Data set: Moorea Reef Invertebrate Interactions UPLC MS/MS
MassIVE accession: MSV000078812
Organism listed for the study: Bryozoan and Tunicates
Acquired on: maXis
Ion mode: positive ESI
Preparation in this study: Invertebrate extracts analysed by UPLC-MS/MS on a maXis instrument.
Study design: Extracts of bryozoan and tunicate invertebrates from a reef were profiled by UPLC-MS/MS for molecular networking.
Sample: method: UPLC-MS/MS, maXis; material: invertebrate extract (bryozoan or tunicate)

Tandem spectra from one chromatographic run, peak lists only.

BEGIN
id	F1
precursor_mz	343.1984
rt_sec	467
# m/z (Th)	INTENSITY
98.9735	430
112.9896	380
134.0013	500
135.0787	430
139.0276	610
141.0211	340
145.0362	340
145.0577	360
153.0238	450
161.0031	520
165.0257	510
165.0540	340
171.1185	310
173.1382	460
178.0270	450
183.0295	470
189.1285	540
193.0589	410
205.0499	450
211.0163	350
211.9390	390
215.0544	400
228.9755	440
245.0613	320
245.0956	510
257.1379	370
264.0602	370
299.1971	370
300.1818	380
305.1472	440
306.0999	340
317.1980	430
321.2282	350
341.2257	400
341.3872	420
343.1937	1000
END

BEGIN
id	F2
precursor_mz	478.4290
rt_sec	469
# m/z (Th)	INTENSITY
129.1037	101
134.0588	58
138.1402	87
159.1186	72
166.1364	86
169.0227	82
188.1286	51
200.1997	1000
201.2037	362
202.2112	93
219.1748	70
221.7766	94
223.0699	72
238.0351	58
242.0844	72
249.1602	51
251.0443	55
253.1095	60
268.2263	57
274.2766	76
277.0273	50
298.1382	70
305.1367	81
305.2096	65
309.2921	72
343.1533	70
343.1938	60
348.1824	60
349.2892	76
355.2216	67
393.3137	82
419.1755	50
423.1102	50
447.2224	60
475.2579	62
478.4268	141
END

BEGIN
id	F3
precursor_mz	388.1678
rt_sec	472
# m/z (Th)	INTENSITY
46.9800	781
105.0700	818
106.9273	927
111.1137	1000
147.1142	636
162.1385	927
187.1507	745
189.1586	654
210.1591	600
210.8633	673
213.2440	600
219.0925	818
221.0930	600
224.1050	872
250.9373	745
251.1358	781
267.2729	800
273.1809	709
277.1201	564
302.8862	709
313.3139	854
317.1241	582
317.1950	691
325.3409	654
328.0695	854
336.1378	709
345.2129	964
348.1938	927
353.2184	946
365.1409	654
365.2511	564
369.2609	673
369.2953	781
375.7329	964
385.1794	691
386.2966	800
END

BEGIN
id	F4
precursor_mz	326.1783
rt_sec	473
# m/z (Th)	INTENSITY
90.9569	714
95.0848	825
130.0796	635
134.1119	905
143.0858	587
157.0954	571
168.0674	682
184.0805	793
191.8544	1000
194.0786	682
196.0063	555
197.0435	571
198.0863	873
205.1521	603
219.1455	603
229.1201	571
234.0506	603
236.0326	730
236.1121	714
237.1064	825
238.1120	730
249.1572	714
250.1440	762
263.0399	666
264.0667	730
269.1295	793
281.0276	651
282.1323	889
282.9413	682
284.2510	651
285.2748	619
291.0753	762
293.0944	762
294.1782	698
305.1013	762
311.2262	587
END

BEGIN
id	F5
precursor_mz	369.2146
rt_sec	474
# m/z (Th)	INTENSITY
95.0857	166
110.9754	169
115.0326	153
119.0823	142
152.0486	139
154.9490	136
157.0232	139
163.1456	163
167.0325	173
173.1907	125
174.0922	186
178.0271	146
182.0622	122
185.0506	163
191.0426	146
192.0391	139
201.0579	149
205.0805	159
209.1339	132
212.9769	122
237.0360	122
239.0921	122
240.0988	153
259.2409	190
271.1019	122
277.1268	149
289.1612	190
291.1293	176
294.1339	142
315.1615	129
329.2414	129
335.1394	125
335.1649	159
338.3037	139
351.2140	139
369.2098	1000
END

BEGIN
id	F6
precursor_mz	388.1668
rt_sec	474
# m/z (Th)	INTENSITY
51.0293	526
102.0683	487
111.1137	436
121.0984	564
122.1117	551
135.9470	410
147.1180	423
149.0543	769
161.1321	526
163.0414	526
168.1835	423
177.0095	667
177.9979	410
184.0779	551
219.0071	680
247.2677	680
255.2162	513
263.1464	718
288.1508	603
310.2691	551
325.3373	718
329.2234	500
341.1852	590
345.2137	1000
346.2111	526
348.2050	654
348.2755	680
349.2152	474
355.2287	410
371.2051	513
371.2358	449
383.9898	705
385.2888	628
END

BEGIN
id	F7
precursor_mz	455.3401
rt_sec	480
# m/z (Th)	INTENSITY
95.0866	150
133.0617	198
149.1293	170
173.0883	158
175.1116	182
179.1031	219
184.0694	150
200.2038	259
201.2054	364
207.0477	154
222.0934	166
228.1362	190
230.1142	231
235.0585	158
249.1756	158
255.2274	162
258.0373	174
281.0971	202
283.2612	425
284.2639	267
295.1918	162
317.0280	186
357.2740	182
368.1031	215
368.1909	154
370.2087	154
375.2197	166
383.1671	182
385.7215	223
393.3093	186
422.1284	158
437.2049	178
439.1117	194
453.1977	174
453.2909	182
455.3344	1000
END

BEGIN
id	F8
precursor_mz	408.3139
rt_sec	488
# m/z (Th)	INTENSITY
123.1007	423
128.0034	404
133.9460	423
164.1059	558
168.0933	375
170.0536	471
172.9527	423
173.0930	548
175.1132	500
184.0742	519
191.0999	433
197.1330	375
201.1241	404
206.1649	404
209.0708	519
221.1731	510
224.9069	375
241.1604	606
246.1183	461
250.1792	1000
251.1819	769
253.2241	539
267.1529	548
275.1473	423
278.2042	433
285.1406	394
295.1618	442
313.2163	375
314.2126	423
323.2172	414
331.2151	461
333.2469	606
334.2481	385
339.2191	567
361.1728	471
363.1903	433
END

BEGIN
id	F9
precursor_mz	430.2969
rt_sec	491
# m/z (Th)	INTENSITY
95.0869	391
105.0681	504
111.0908	331
143.9987	286
146.0658	308
149.1346	353
154.1159	391
159.1138	293
161.0288	376
164.0666	323
174.0767	316
214.0495	308
221.1199	391
227.1436	286
251.2496	293
253.1100	391
255.1773	368
262.1023	286
264.2125	316
301.2065	286
313.2088	316
318.1703	602
323.2352	368
327.2778	293
339.2192	301
343.2092	398
365.1489	384
369.3263	293
386.2658	376
392.2146	421
401.3625	301
403.2694	331
427.3148	308
427.3602	308
427.4834	481
430.2939	1000
END

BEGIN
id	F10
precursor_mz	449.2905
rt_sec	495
# m/z (Th)	INTENSITY
90.9742	396
133.0983	356
133.9670	327
137.0207	396
143.0766	456
184.0727	396
193.0799	376
194.1398	555
218.1312	446
220.9190	376
233.1329	495
249.1042	327
250.1444	356
253.1955	366
263.1952	337
284.1173	366
284.2682	317
285.1744	495
285.2348	337
288.1648	337
314.2481	426
324.0333	436
332.2188	366
343.2535	356
344.1533	317
345.2315	436
349.2194	416
351.3002	356
360.2513	456
379.2424	327
381.2943	1000
386.3441	386
392.2108	446
392.3133	386
446.3406	327
447.2968	505
END

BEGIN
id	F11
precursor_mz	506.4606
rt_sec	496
# m/z (Th)	INTENSITY
107.0816	51
109.1018	51
119.0042	58
134.0750	67
135.0302	54
145.0985	75
149.0931	51
156.1719	59
160.1137	51
161.0892	67
178.1518	50
186.0774	50
198.0079	73
200.1992	597
201.2041	102
202.1547	78
209.1166	62
213.7729	72
228.2294	1000
228.2616	89
229.2365	167
234.1571	75
235.1808	58
252.1360	54
253.1033	53
256.2644	124
273.0363	63
288.1271	67
291.0311	70
304.0330	72
339.2209	53
341.2586	70
362.0991	77
413.0857	53
459.3588	78
465.3206	63
END

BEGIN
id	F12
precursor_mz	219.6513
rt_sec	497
# m/z (Th)	INTENSITY
97.9689	415
98.9775	528
103.9963	255
112.9885	406
131.0029	670
132.9971	443
133.9484	481
149.0136	1000
149.1489	226
200.9236	292
217.0775	217
END

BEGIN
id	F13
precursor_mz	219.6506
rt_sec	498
# m/z (Th)	INTENSITY
51.0776	44
103.0129	381
110.9712	469
111.1200	336
112.9917	434
125.0924	425
131.0008	1000
135.0903	345
135.1134	292
141.0164	398
146.0635	381
149.0081	221
167.0222	301
215.1157	345
218.1044	257
END

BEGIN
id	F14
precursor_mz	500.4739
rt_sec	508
# m/z (Th)	INTENSITY
122.0765	81
125.0946	60
139.1426	61
158.9617	71
165.1305	58
204.8075	65
214.2152	102
228.2291	75
229.2368	67
242.2399	127
243.2433	92
244.0536	64
244.2649	61
255.2310	65
256.2667	110
257.1379	61
261.1679	60
269.1099	65
270.2466	58
270.2826	68
283.1220	61
283.2628	175
297.2799	75
309.2888	72
311.2923	1000
311.3358	76
312.2963	324
313.3088	58
341.2218	68
344.3040	118
347.2220	70
421.2020	58
431.1878	63
440.3344	65
498.4839	124
500.4687	106
END

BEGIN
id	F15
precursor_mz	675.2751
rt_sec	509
# m/z (Th)	INTENSITY
123.1183	718
177.0811	553
184.0699	1000
197.1275	564
204.1479	635
205.0811	671
229.1564	494
231.1449	447
242.2515	447
256.2619	929
265.2124	494
271.2680	482
272.2600	624
285.1608	588
309.1562	494
317.1705	541
327.1986	529
353.2375	871
371.2821	470
392.2973	482
407.1451	906
449.2402	576
487.4903	470
515.4697	682
516.5069	518
521.3094	635
529.5157	459
534.4932	494
536.4595	482
536.5465	588
537.4540	506
548.4237	459
551.5816	518
586.1701	470
655.4741	624
672.5562	459
END

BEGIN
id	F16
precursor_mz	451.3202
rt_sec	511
# m/z (Th)	INTENSITY
66.9791	606
102.1206	415
119.0802	372
123.1183	500
129.0744	564
161.0287	394
171.1187	415
202.2313	383
212.2346	415
219.1427	681
228.1338	521
230.2462	1000
231.1146	415
247.2303	447
251.0919	511
254.1108	606
258.2806	809
279.1670	415
286.3139	426
297.2121	404
302.3086	532
312.3397	394
315.1934	458
321.2107	404
329.2596	383
339.2264	521
344.8765	521
347.2241	394
355.1726	542
363.1788	447
365.2894	436
368.2414	489
369.1809	415
371.1631	553
419.2127	394
420.3048	575
END

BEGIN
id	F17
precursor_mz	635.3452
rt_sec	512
# m/z (Th)	INTENSITY
151.1499	628
152.9796	602
182.8333	666
188.0715	577
209.0812	692
219.1750	577
226.9514	718
246.2835	602
251.0855	1000
277.1836	526
284.2965	564
292.2171	602
294.9395	551
325.2836	641
327.2164	538
334.3025	628
339.3472	628
339.6990	653
347.2333	538
371.1094	538
405.1886	679
411.5027	551
463.2379	551
483.2546	590
534.4836	641
543.2839	551
544.2903	679
558.2860	833
562.2358	538
575.3077	731
591.3272	923
594.3748	705
596.1412	564
632.4932	551
633.3484	602
633.5051	526
END

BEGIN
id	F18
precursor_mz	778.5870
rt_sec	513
# m/z (Th)	INTENSITY
111.9750	159
124.9924	149
137.0648	170
145.1057	173
156.0403	170
162.0753	180
164.0054	266
168.0832	343
175.9737	190
184.0727	1000
185.0747	149
200.1801	149
207.2100	187
215.0821	156
293.2886	163
305.2065	166
307.2979	152
327.1948	152
353.2425	343
365.2018	163
368.0695	159
388.3320	159
389.3037	325
390.3612	170
392.2921	180
459.2098	156
464.3001	194
495.2495	173
530.4403	152
595.4907	214
615.5665	173
626.5864	433
643.4910	177
776.5235	221
776.6284	177
778.5781	204
END

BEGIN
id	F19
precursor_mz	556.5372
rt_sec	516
# m/z (Th)	INTENSITY
151.0786	77
176.9852	91
195.1185	64
215.0568	77
226.2414	64
227.0529	95
241.2430	70
273.2592	72
274.2760	83
283.0560	65
283.2630	967
285.2740	80
300.2872	1000
301.2882	315
311.2921	80
312.3071	80
315.1253	77
318.2996	70
329.3163	70
343.1526	75
387.8492	69
398.1717	82
415.1813	75
433.2047	82
468.2888	65
471.7989	65
486.3299	75
494.5000	137
495.4998	80
504.3456	77
515.3528	85
531.1719	69
540.1160	118
553.3702	85
554.5045	98
554.9012	69
END

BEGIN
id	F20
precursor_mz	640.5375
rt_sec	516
# m/z (Th)	INTENSITY
109.0974	224
161.0938	224
211.0953	203
216.1081	260
218.0686	339
234.2296	240
257.2202	234
284.2918	516
285.2955	214
300.3741	307
304.8999	260
311.2940	401
326.2856	250
336.3256	792
337.3258	552
339.3463	214
342.2101	234
342.2432	224
348.2077	229
358.7414	344
360.3065	260
370.2813	391
372.2242	245
382.3186	297
383.2953	255
413.4162	302
414.8410	208
416.8690	208
430.2993	250
463.6776	286
496.4439	219
499.4640	469
502.4803	214
621.4610	214
638.3782	271
638.4931	1000
END

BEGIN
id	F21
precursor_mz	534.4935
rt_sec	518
# m/z (Th)	INTENSITY
111.9118	47
113.0593	48
148.9716	72
154.8152	54
155.0108	44
166.9835	46
197.0937	56
228.2336	82
256.2621	1000
257.2657	252
259.2792	53
262.1470	47
267.0908	43
279.2033	56
282.2826	42
297.2632	50
319.1533	53
319.1959	46
319.2670	47
326.7630	51
329.2521	51
364.3962	42
410.7766	40
489.2346	46
515.2449	43
515.3948	46
525.0438	42
531.3867	47
532.3812	66
534.4874	392
END

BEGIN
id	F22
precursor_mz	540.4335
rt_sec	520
# m/z (Th)	INTENSITY
103.0191	222
117.0660	239
125.0035	226
135.0095	239
135.1181	188
149.0923	162
161.0641	115
178.9998	158
185.1373	132
213.1310	218
237.1250	145
256.2622	145
257.2626	128
260.2829	132
284.3183	188
300.2924	150
305.1719	150
309.2156	282
311.2265	154
311.2896	115
314.3360	154
328.1923	132
360.8818	132
361.8913	120
365.4035	256
375.2322	158
435.2121	167
437.4930	124
441.4750	115
443.1524	128
452.2340	205
486.2657	179
499.3170	124
528.3675	124
538.4794	235
540.4268	1000
END

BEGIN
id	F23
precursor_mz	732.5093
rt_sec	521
# m/z (Th)	INTENSITY
94.0771	73
95.0849	69
109.1040	59
135.1135	61
151.1549	78
162.0272	70
169.1005	72
173.1332	70
184.0729	1000
185.0740	89
259.2410	61
268.1713	70
307.2959	80
308.2950	89
312.3432	74
329.2416	62
339.2910	206
392.2341	73
392.2914	122
393.2934	67
406.2224	61
408.2332	91
420.2885	62
423.7861	81
425.2696	70
435.0419	61
450.3326	81
462.3095	61
574.5280	138
575.5368	76
619.3828	107
662.4175	62
663.3597	66
664.9333	63
730.4541	131
732.5001	118
END

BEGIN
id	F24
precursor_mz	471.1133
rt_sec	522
# m/z (Th)	INTENSITY
110.9712	176
116.0331	163
116.0505	298
116.1338	159
117.0551	237
118.0449	155
129.1467	171
136.9157	171
159.0409	212
165.0896	216
172.1138	1000
174.1158	147
184.0724	163
193.9899	122
199.1458	143
212.2374	155
226.9545	176
256.2839	167
257.1443	131
263.0528	212
268.3112	143
270.0211	139
284.2610	151
339.2298	98
341.3578	127
357.1881	94
368.1953	143
392.3008	139
403.2809	155
423.2291	98
429.2901	212
431.2953	159
444.3712	135
454.3127	159
468.2641	118
469.4570	118
END

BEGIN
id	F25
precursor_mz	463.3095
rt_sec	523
# m/z (Th)	INTENSITY
53.0826	505
104.0753	453
109.0643	442
131.8320	505
135.1156	610
140.9855	463
157.0479	505
172.1476	484
175.0565	516
206.0873	495
211.0739	432
225.1541	484
235.2081	421
251.1261	432
251.2554	484
270.1483	610
274.9158	389
292.1448	674
294.3212	421
300.6918	674
329.2266	411
349.2631	474
351.1802	1000
352.1872	474
359.2092	537
361.2968	442
407.2433	400
407.2967	495
410.7158	463
422.3126	589
423.3228	453
424.3424	400
433.2136	421
444.8279	432
461.2850	484
461.3323	453
END

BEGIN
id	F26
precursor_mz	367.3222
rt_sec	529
# m/z (Th)	INTENSITY
107.0879	1000
173.1673	885
230.2447	711
242.8716	904
302.2811	789
308.1151	577
323.2261	635
324.2301	692
324.3125	289
325.3305	615
341.2274	692
342.2261	192
342.2519	942
342.4211	192
355.3190	250
359.2410	711
360.2437	539
365.3542	750
END

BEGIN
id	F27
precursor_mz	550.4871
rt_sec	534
# m/z (Th)	INTENSITY
103.9823	317
158.9609	406
173.0863	293
196.0770	333
204.0714	358
217.1629	309
221.2088	342
222.1980	398
237.1620	350
242.2584	398
252.8160	463
268.2238	496
269.2303	650
283.2565	293
292.3021	350
315.2044	285
321.2039	317
327.1557	317
329.2345	293
332.7919	317
333.1694	333
382.2619	374
382.2938	1000
383.2581	350
383.2963	390
384.2946	358
407.2578	358
411.3299	309
413.2615	480
482.3618	406
492.2803	390
505.4562	309
527.1069	293
547.3220	309
547.3895	293
548.2751	309
END

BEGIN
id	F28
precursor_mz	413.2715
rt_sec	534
# m/z (Th)	INTENSITY
101.0481	289
106.0714	318
121.0853	267
131.0865	289
137.9978	259
155.1500	341
158.9657	311
161.1372	415
171.0034	267
171.9783	311
173.1357	459
177.9926	267
184.0718	696
186.0124	311
189.0145	844
220.9364	363
246.2180	333
274.8932	444
298.9255	363
299.9167	318
301.1386	1000
301.2581	356
302.1529	289
339.2190	326
343.1868	289
343.2458	267
352.1391	370
352.3518	267
367.3601	296
369.0967	378
374.3350	267
380.8083	318
387.2708	326
411.2446	274
411.3155	326
411.3596	333
END

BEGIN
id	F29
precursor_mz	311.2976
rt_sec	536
# m/z (Th)	INTENSITY
102.0925	438
109.1020	562
121.1044	1000
149.1272	438
160.0761	333
178.1651	305
191.2297	95
237.1157	552
285.1740	314
287.1693	248
305.0432	305
END

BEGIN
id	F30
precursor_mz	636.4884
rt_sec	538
# m/z (Th)	INTENSITY
95.0850	82
96.1020	67
132.9882	73
158.9646	163
177.0892	75
183.1430	83
184.0755	152
190.0134	70
226.9508	280
249.1389	65
250.8559	67
289.2328	72
299.0808	78
301.1861	63
315.7343	107
324.1766	67
326.1959	72
338.3408	400
345.2243	77
350.2406	70
362.2021	77
362.8496	65
367.7039	83
392.2937	72
494.4805	83
496.3753	72
520.3250	72
525.3777	67
572.3461	93
575.3716	72
594.5068	68
622.5154	80
623.5182	68
633.4202	67
634.7179	73
636.4796	1000
END

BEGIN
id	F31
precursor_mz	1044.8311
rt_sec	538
# m/z (Th)	INTENSITY
227.1828	132
369.0477	136
391.2898	121
395.1787	140
429.3364	143
430.9139	198
449.4009	132
465.2228	180
467.2525	151
473.1109	129
497.2398	143
498.8954	140
515.8793	151
548.4802	129
586.2381	121
587.2305	129
594.3710	125
607.2120	154
651.8643	165
654.5423	1000
654.6014	471
655.4289	143
655.5504	309
656.5518	283
659.4322	221
732.6177	125
734.5462	151
768.7340	195
774.5352	140
774.8071	151
840.6010	173
843.6543	165
912.4377	129
975.5491	132
1016.6004	162
1021.3367	125
END

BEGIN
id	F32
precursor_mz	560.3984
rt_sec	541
# m/z (Th)	INTENSITY
123.0365	96
123.1137	93
126.0954	83
131.0887	121
161.0689	87
178.1145	87
191.1497	87
216.8870	95
220.9393	96
226.9485	89
236.1340	110
274.2535	93
302.1423	96
303.1873	102
306.2739	89
357.8499	87
388.2339	125
448.2695	127
450.2730	85
471.2513	91
476.2166	127
500.3678	144
501.3709	125
502.2406	95
503.2412	359
504.2446	397
507.2662	161
534.6534	85
535.2712	1000
536.2721	399
542.4818	91
557.5323	117
558.3694	96
558.4308	134
558.5272	138
560.3924	527
END

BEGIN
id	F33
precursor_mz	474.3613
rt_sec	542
# m/z (Th)	INTENSITY
77.9911	116
113.8409	130
171.0642	205
201.0051	201
206.1871	147
210.0694	125
223.2182	161
237.1274	192
239.0886	125
246.1145	130
248.0967	254
249.0845	143
250.0963	192
268.0175	152
277.1395	174
301.1470	121
305.1725	183
306.1725	134
321.2134	228
346.6509	210
353.1225	210
360.2138	112
362.2278	393
363.2405	156
364.2286	143
365.1872	214
371.1316	138
402.2823	143
413.2715	179
414.2743	201
417.4339	174
427.3136	205
434.4685	147
461.2057	112
472.3438	237
474.3543	1000
END

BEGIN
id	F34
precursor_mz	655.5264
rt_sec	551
# m/z (Th)	INTENSITY
138.8801	142
140.0457	150
164.1048	123
189.1287	160
213.1164	134
223.1475	131
226.9587	126
243.2125	136
247.0334	131
260.2355	189
274.2513	134
280.2587	126
317.2449	131
334.3039	192
334.3311	123
344.3006	121
354.3173	163
358.2982	129
378.2744	184
487.3414	205
498.4645	199
500.4820	165
501.4898	121
503.7356	123
512.4850	165
513.4788	226
516.4764	1000
517.3117	121
517.4829	415
518.4948	241
530.4922	388
531.4943	339
595.3695	173
637.4310	131
652.5646	144
653.4590	163
END

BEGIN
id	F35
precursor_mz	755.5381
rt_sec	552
# m/z (Th)	INTENSITY
120.9651	102
121.0655	96
121.1036	191
123.1205	135
125.1014	121
132.0836	127
141.0709	121
154.0986	131
159.1151	102
164.0072	176
184.0725	1000
189.1616	102
205.1979	98
206.2134	111
276.2834	107
294.3286	100
294.9432	104
361.1880	113
363.2885	238
364.2956	104
365.3058	295
366.3066	123
366.3547	125
367.3199	168
392.2853	150
408.2695	104
419.4043	100
439.2846	666
439.3264	158
440.2895	227
458.3709	109
470.1905	107
516.2221	100
709.5009	143
717.7379	123
753.5765	109
END

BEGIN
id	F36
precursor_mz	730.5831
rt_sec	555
# m/z (Th)	INTENSITY
120.9606	217
121.1050	256
125.1303	488
155.0159	256
157.1229	271
168.0804	232
177.1657	222
182.8037	232
184.0718	788
262.2534	222
263.2659	271
268.8753	305
275.1868	236
279.2667	286
293.2894	222
294.3069	217
308.2912	315
311.2474	232
339.2892	926
340.2936	227
341.2996	310
364.2661	428
367.3173	266
406.9121	241
425.9014	217
448.3088	305
450.3072	222
477.4507	222
481.8764	217
572.4966	241
589.5261	345
674.4479	266
675.4310	286
678.4356	1000
727.4869	232
727.5023	276
END

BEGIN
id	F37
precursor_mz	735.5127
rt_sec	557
# m/z (Th)	INTENSITY
94.0962	309
143.0857	293
157.0983	343
158.9655	304
159.1197	265
163.1499	823
164.0096	536
173.1381	293
184.0742	1000
185.0774	287
185.1397	287
241.1907	492
253.1905	326
258.2185	900
259.2055	569
279.1998	326
280.2676	315
300.2867	437
339.3028	321
371.1702	282
396.3510	414
580.4683	536
580.5270	287
598.5545	530
600.5701	321
660.4163	381
678.4443	635
678.5670	282
679.4443	503
695.5022	354
696.4947	332
720.5361	293
721.5286	337
732.4943	271
732.5607	414
733.5812	298
END

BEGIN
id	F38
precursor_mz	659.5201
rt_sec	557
# m/z (Th)	INTENSITY
132.9970	291
133.9229	203
158.9641	186
184.0722	249
235.1501	190
239.2303	203
247.0610	190
257.2334	181
262.2491	532
280.2614	426
390.2939	190
428.2750	215
451.7892	190
487.3343	473
499.4805	219
500.4760	738
501.4774	283
501.5282	177
504.4670	186
506.4877	186
507.3256	177
509.3327	177
517.3850	181
517.4767	300
518.4912	1000
519.4905	414
522.5024	228
532.5019	181
539.5195	207
599.4564	371
600.4556	203
641.4854	228
656.4442	190
656.4937	219
657.5245	215
657.6080	181
END

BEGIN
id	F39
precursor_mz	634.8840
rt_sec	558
# m/z (Th)	INTENSITY
104.1066	237
131.0886	228
145.1031	196
147.0754	219
166.1158	196
184.0745	562
215.1505	245
226.9513	1000
227.9472	228
249.1601	201
253.7490	183
258.1082	393
267.1231	179
278.2534	188
305.1817	232
315.1576	192
320.2057	179
331.1711	192
340.1789	179
342.1885	214
350.2737	183
362.9424	223
383.2141	223
431.3073	179
435.2403	188
461.3556	188
488.4883	196
489.4822	179
495.4288	420
523.3039	223
563.5045	196
620.6342	196
631.8630	205
632.4635	295
632.5789	205
633.3704	179
END

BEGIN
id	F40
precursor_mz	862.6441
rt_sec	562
# m/z (Th)	INTENSITY
53.9309	90
137.1231	90
151.1549	94
158.9622	109
168.0816	124
184.0730	1000
185.0669	100
185.0968	90
203.1460	98
205.1324	96
226.9504	140
305.1442	109
329.3031	85
345.2351	90
392.2856	90
413.8587	87
415.1732	164
441.2997	317
442.3606	96
449.2277	87
472.2688	111
490.2803	87
581.2454	135
605.4239	98
635.7902	83
638.3002	124
693.7764	87
729.4929	155
731.4171	94
738.5563	111
751.4769	90
798.5757	87
858.4728	109
860.5538	273
860.6226	135
862.6324	155
END
